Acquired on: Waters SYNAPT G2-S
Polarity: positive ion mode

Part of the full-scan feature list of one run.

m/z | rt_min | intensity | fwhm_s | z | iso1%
338.737 | 24.54 | 1.7e3 | 24 | - | -
227.176 | 24.54 | 1.7e3 | 16 | - | -
261.705 | 24.54 | 1.7e3 | 21 | - | -
306.247 | 24.54 | 1.7e3 | 8 | - | -
133.931 | 24.54 | 1.6e3 | 10 | - | -
309.708 | 24.54 | 1.6e3 | 17 | - | -
379.732 | 24.54 | 1.6e3 | 17 | - | -
373.739 | 24.54 | 1.5e3 | 11 | 2 | 47
420.305 | 24.54 | 1.5e3 | 9 | - | -
135.927 | 24.54 | 1.5e3 | 10 | - | -
330.207 | 24.54 | 1.5e3 | 16 | 2 | 55
341.714 | 24.54 | 1.4e3 | 8 | - | -
386.749 | 24.54 | 1.4e3 | 6 | - | -
360.227 | 24.54 | 1.4e3 | 19 | - | -
306.734 | 24.57 | 5.7e3 | 27 | 2 | 41
310.209 | 24.57 | 2.5e3 | 22 | 2 | 41
337.215 | 24.57 | 2.2e3 | 13 | - | -
302.215 | 24.57 | 2.1e3 | 11 | - | -
225.652 | 24.57 | 1.8e3 | 20 | - | -
268.203 | 24.57 | 1.5e3 | 17 | - | -
